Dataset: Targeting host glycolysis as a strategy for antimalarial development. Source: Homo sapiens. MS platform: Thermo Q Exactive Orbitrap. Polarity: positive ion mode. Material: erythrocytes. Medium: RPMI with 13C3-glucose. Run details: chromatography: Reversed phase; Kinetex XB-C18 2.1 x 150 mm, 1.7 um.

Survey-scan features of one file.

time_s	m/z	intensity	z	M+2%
74	659.670	1.7e6	-	-
74	138.018	1.6e6	-	-
74	857.069	1.6e6	-	-
74	411.386	1.5e6	-	-
74	291.471	1.4e6	-	-
74	379.014	1.3e6	3	-
74	659.593	1.2e6	-	-
74	349.997	1.1e6	-	-
74	780.065	1.0e6	-	-
74	225.010	9.8e5	-	-
74	291.672	9.5e5	-	-
74	261.110	8.9e5	-	-
74	379.515	7.2e5	-	-
74	209.055	5.9e5	-	-
74	715.227	5.8e5	-	-
74	157.046	4.8e5	-	-
74	294.274	3.8e5	-	-
74	80.025	7.8e7	1	-
74	79.014	2.0e6	-	-
74	439.815	1.0e6	-	-
74	370.031	4.6e5	-	-
76	398.241	5.2e6	1	-
76	241.111	6.2e5	-	-
76	271.974	5.2e5	-	-
76	191.954	4.2e5	-	-
76	157.024	2.8e5	-	-
76	79.022	4.3e9	-	-
76	159.031	2.1e7	-	-
76	205.097	4.6e6	1	-
76	773.493	1.5e6	-	-
76	393.020	1.2e6	-	-
76	189.531	8.5e5	-	-
76	317.115	8.0e5	-	-
76	161.027	5.6e5	-	-
76	146.060	5.5e5	-	-
76	150.065	2.9e5	-	-
77	376.259	9.4e6	1	2
77	188.071	7.3e6	1	-
77	285.100	1.5e6	-	-
77	213.142	1.4e6	-	-
77	129.013	1.1e6	-	-
77	509.296	1.1e6	-	-
77	791.470	8.4e5	-	-
77	118.508	7.7e5	-	-
77	225.030	7.3e5	-	-
77	149.526	7.1e5	-	-
77	269.968	6.5e5	-	-
77	372.143	4.9e5	-	-
78	123.056	1.4e7	-	-
78	247.144	4.6e6	1	-
78	393.286	4.5e6	1	-
78	120.048	2.4e6	-	-
78	145.986	1.7e6	-	-
78	523.312	1.3e6	-	-
78	168.020	1.0e6	-	-
78	165.501	9.8e5	-	-
78	142.030	9.5e5	-	-
78	390.010	8.9e5	-	-
78	228.965	7.7e5	-	-
78	113.964	6.8e5	-	-
78	209.956	5.8e5	-	-
78	164.967	5.6e5	-	-
78	511.075	5.1e5	-	-
78	215.958	4.5e5	-	-
78	158.513	4.2e5	-	-
78	148.060	5.6e7	1	-
78	80.021	3.7e7	-	-
78	144.988	1.4e7	-	-
78	84.045	6.6e6	-	-
78	88.040	6.4e6	-	-
78	158.035	3.7e6	-	-
78	102.055	3.4e6	-	-
78	157.515	2.6e6	-	-
78	138.000	2.4e6	-	-
78	386.159	1.4e6	-	-
78	166.501	1.2e6	-	-
78	97.995	1.1e6	-	-
78	191.978	6.3e5	-	-
78	112.051	5.4e5	-	-
78	105.981	5.4e5	-	-
78	431.072	5.0e5	-	-
78	223.972	4.9e5	-	-
78	176.975	4.8e5	-	-
78	137.502	4.2e5	-	-
78	193.983	4.2e5	-	-
79	79.022	3.9e9	1	6
79	157.035	2.2e8	1	9
79	134.045	4.4e7	1	1
79	116.035	3.8e6	-	-
79	473.119	3.7e6	1	-
79	427.095	2.9e6	1	-
79	74.025	2.0e6	-	-
79	252.108	1.3e6	-	-
79	81.015	1.3e6	-	-
79	144.489	9.6e5	-	-
79	143.990	9.0e5	-	-
79	212.059	8.3e5	-	-
79	146.487	6.0e5	-	-
79	185.993	5.5e5	-	-
79	167.499	4.7e5	-	-
79	137.002	1.8e7	-	-
79	145.988	3.2e6	-	-
79	184.995	1.1e6	-	-
79	145.490	8.3e5	-	-
79	138.998	7.3e5	-	-
79	140.010	7.2e5	-	-
79	177.007	7.2e5	-	-
79	328.019	4.2e5	-	-
79	129.490	3.6e5	-	-
79	146.509	3.5e5	-	-
80	146.007	4.4e6	-	-
80	287.978	2.0e6	-	-
80	146.986	1.7e6	-	-
80	137.503	1.2e6	-	-
80	213.963	9.0e5	-	-
80	147.005	7.8e5	-	-
80	154.993	7.6e5	-	-
80	155.991	4.8e5	-	-
80	250.005	4.3e5	-	-
81	176.009	3.5e6	-	-
81	157.042	1.5e6	-	-
81	160.497	1.5e6	-	-
81	83.017	1.0e6	-	-
81	217.044	7.5e5	-	-
81	78.014	6.7e5	-	-
81	126.494	6.0e5	-	-
81	342.984	4.2e5	-	-
81	134.956	4.2e5	-	-
81	186.943	4.2e5	-	-
81	355.066	4.1e5	-	-
81	79.022	4.0e9	-	-
81	65.994	1.2e6	-	-
83	81.026	9.7e6	-	-
83	256.960	4.6e6	-	-
83	150.951	3.0e6	-	-
83	167.487	2.6e6	-	-
83	209.964	1.4e6	-	-
83	178.946	1.1e6	-	-
83	260.956	6.8e5	-	-
83	154.487	5.5e5	-	-
83	259.983	4.2e5	-	-
83	79.022	3.9e9	-	-
83	240.987	4.6e6	-	-
83	162.974	1.5e6	-	-
83	319.001	7.3e5	-	-
83	83.022	6.2e5	-	-
83	76.040	6.0e5	-	-
83	242.983	5.7e5	-	-
83	168.485	4.8e5	-	-
83	204.000	4.1e5	-	-
83	259.958	4.0e5	-	-
84	274.103	6.0e5	-	-
84	76.040	8.0e5	-	-
84	76.076	6.3e5	-	-
84	117.103	5.6e5	-	-
84	129.102	5.4e5	-	-
84	219.048	3.8e5	-	-
84	127.513	3.7e5	-	-
84	271.967	3.4e5	-	-
84	254.964	3.3e5	-	-
84	255.963	2.9e5	-	-
85	273.962	3.5e6	-	-
85	153.489	1.7e6	-	-
85	258.961	1.3e6	-	-
85	88.077	1.1e6	-	-
86	245.968	2.0e6	-	-
86	79.003	1.2e6	-	-
86	148.992	6.3e5	-	-
86	406.005	4.8e5	-	-
86	247.963	3.5e5	-	-
86	134.979	3.2e5	-	-
86	81.018	1.9e8	-	-
86	219.010	5.0e5	-	-
86	167.954	4.6e5	-	-
86	78.990	4.3e5	-	-
86	79.050	4.3e5	-	-
86	168.962	3.2e5	-	-
87	79.038	1.1e6	-	-
87	217.014	4.8e5	-	-
88	264.968	4.9e5	-	-
88	274.975	3.0e5	-	-
88	81.018	1.6e8	-	-
88	75.056	4.6e5	-	-
89	79.022	3.5e9	-	-
89	157.041	8.7e5	-	-
89	275.958	6.0e5	-	-
89	158.041	2.9e5	-	-
90	257.978	3.3e5	-	-
91	274.103	4.4e5	-	-
91	301.957	2.4e6	-	-
91	157.030	8.4e5	-	-
91	81.016	8.4e5	-	-
91	124.040	4.3e5	-	-
92	123.055	5.2e7	1	-
92	150.058	7.7e6	1	-
92	79.030	2.0e6	-	-
92	133.032	1.5e6	-	-
92	241.154	8.1e5	-	-
92	180.984	6.5e5	-	-
92	152.074	3.5e5	-	-
93	118.508	7.2e5	-	-
93	349.054	4.0e5	-	-
93	130.159	3.2e5	-	-
93	195.949	2.0e6	-	-
93	223.944	1.4e6	-	-
93	107.000	1.2e6	-	-
93	137.046	2.9e5	-	-
94	79.022	2.5e9	-	-
94	116.006	8.2e5	-	-
95	338.101	1.7e6	-	-
95	204.000	3.5e5	-	-
96	185.964	2.8e5	-	-
96	165.055	7.4e5	-	-
97	79.014	1.4e6	-	-
97	100.015	5.3e5	-	-
98	93.038	7.3e5	-	-
98	127.513	5.6e5	-	-
98	182.081	3.0e6	1	-
98	136.076	1.2e6	1	-
98	123.044	5.5e5	-	-
98	147.044	3.5e5	-	-
99	81.020	5.1e5	-	-
99	277.062	3.1e5	-	-
99	122.060	3.1e5	-	-
99	79.022	1.7e9	-	-
99	354.096	5.2e5	-	-
100	133.105	2.2e6	-	-
101	86.097	1.1e7	1	-
101	346.038	5.1e5	-	-
101	424.052	3.3e5	-	-
101	308.091	1.6e8	1	4
101	81.018	7.3e7	-	-
101	615.175	3.8e6	1	10
101	179.048	2.3e6	-	-
101	233.059	1.3e6	-	-
101	247.144	9.3e5	-	-
101	346.047	9.2e5	1	-
101	91.022	9.1e5	-	-
101	291.065	4.6e5	-	-
101	324.402	3.9e5	-	-
101	77.022	3.8e5	-	-
101	668.085	3.1e5	1	-
102	132.102	3.1e7	-	-
102	290.135	4.0e6	1	-
102	114.092	2.2e6	-	-
102	330.073	1.4e6	1	-
102	162.022	5.3e5	-	-
102	439.016	5.1e5	-	-
102	76.023	4.5e5	-	-
102	267.970	4.1e5	-	-
102	83.022	3.4e5	-	-
102	653.121	3.0e5	-	-
102	546.190	2.9e5	-	-
103	233.982	6.1e5	-	-
103	188.071	4.7e5	-	-
103	79.029	1.8e6	-	-
104	664.116	5.5e5	1	-
105	123.055	3.1e6	-	-
105	332.562	4.6e5	-	-
105	191.049	3.8e5	-	-
105	358.047	2.7e5	-	-
105	320.091	5.9e6	1	5
105	279.159	3.2e6	1	-
105	205.086	4.2e5	-	-
105	79.502	3.0e5	-	-
106	149.023	6.4e6	-	-
106	114.092	2.3e6	-	-
106	348.070	1.1e6	-	-
106	76.040	6.8e5	-	-
106	210.116	4.0e5	-	-
108	114.055	8.7e5	-	-
108	79.022	1.5e9	1	5
108	241.154	6.0e5	-	-
108	229.155	3.7e5	-	-
109	100.015	6.9e5	-	-
110	131.118	1.1e7	-	-
110	120.528	3.1e5	-	-
111	109.020	9.2e5	-	-
112	79.019	8.8e6	-	-
115	81.018	6.4e7	-	-
115	88.507	9.3e5	-	-
115	251.069	6.0e5	-	-
116	79.022	1.0e9	-	-
116	97.512	1.1e6	-	-
116	123.055	2.6e6	-	-
116	274.092	1.4e6	1	-
116	84.960	5.5e5	-	-
116	349.054	2.8e5	-	-
117	74.061	1.1e7	-	-
118	114.092	2.2e6	-	-
119	79.022	1.0e9	-	-
119	81.018	4.9e7	-	-
120	100.015	7.2e5	-	-
122	81.026	1.7e6	-	-
122	74.061	9.5e6	-	-
123	81.026	1.7e6	-	-
123	123.056	2.4e6	-	-
123	114.092	2.4e6	-	-
123	113.964	1.3e6	-	-
124	113.108	2.7e6	-	-
125	98.513	3.1e5	-	-
126	130.050	3.8e6	1	-
127	107.951	2.9e5	-	-
128	81.018	3.0e7	-	-
128	79.029	5.3e5	-	-
130	80.021	6.0e6	-	-
130	79.022	7.5e8	-	-
130	81.521	6.4e5	-	-
130	100.015	6.0e5	-	-
131	114.092	2.1e6	-	-
131	70.013	1.1e6	-	-
133	74.061	1.1e7	-	-
133	186.956	7.6e5	-	-
133	184.986	5.8e5	-	-
133	135.945	4.3e5	-	-
133	143.959	2.8e5	-	-
136	98.513	3.5e5	-	-
136	139.988	3.9e5	-	-
137	79.022	5.4e8	-	-
137	80.021	4.6e6	-	-
139	81.018	2.6e7	-	-
139	79.020	3.8e6	-	-
140	81.018	1.8e7	-	-
140	301.141	3.2e5	-	-
141	141.959	9.4e5	-	-
141	79.018	9.4e5	-	-
141	130.967	7.3e5	-	-
141	102.971	3.2e5	-	-
141	79.024	3.0e6	-	-
141	128.951	1.2e6	-	-
141	125.987	1.1e6	-	-
141	148.977	6.5e5	-	-
141	143.997	4.7e5	-	-
141	176.972	3.8e5	-	-
141	146.961	3.5e5	-	-
141	131.974	3.1e5	-	-
142	113.964	1.4e6	-	-
142	159.969	4.5e5	-	-
142	139.982	4.0e5	-	-
142	116.972	3.2e5	-	-
142	161.970	2.9e5	-	-
142	125.961	2.6e5	-	-
143	158.961	2.4e6	-	-
143	115.964	3.6e5	-	-
144	99.513	7.3e5	-	-
145	79.022	4.3e8	-	-
146	98.513	4.0e5	-	-
147	307.083	9.7e6	2	-
147	308.081	7.1e5	2	-
147	613.159	6.8e5	1	11
147	326.057	2.9e5	2	-
148	182.985	4.0e5	-	-
149	79.029	3.5e5	-	-
150	113.964	1.4e6	-	-
151	79.022	4.3e8	-	-
151	81.018	2.1e7	-	-
151	90.527	1.5e6	-	-
151	102.034	8.5e5	-	-
151	154.990	5.0e5	-	-
151	167.013	4.4e5	-	-
151	111.021	3.9e5	-	-
151	97.992	3.7e5	-	-
151	171.993	3.7e5	-	-
151	169.977	3.3e5	-	-
151	199.988	3.0e5	-	-
152	74.061	1.1e7	-	-
152	88.024	2.9e5	-	-
160	172.952	3.9e5	-	-
160	238.928	3.5e5	-	-
160	210.933	3.0e5	-	-
161	195.968	4.9e5	-	-
161	177.958	3.9e5	-	-
161	154.942	3.8e5	-	-
161	193.930	2.7e5	-	-
161	79.022	2.5e8	-	-
163	79.022	3.0e8	-	-
163	74.061	1.2e7	-	-
166	100.076	1.1e7	-	-
170	79.022	2.4e8	-	-
171	100.076	1.2e7	-	-
171	74.061	1.2e7	-	-
173	81.018	1.3e7	-	-
173	79.022	2.7e8	-	-
178	74.061	1.4e7	-	-
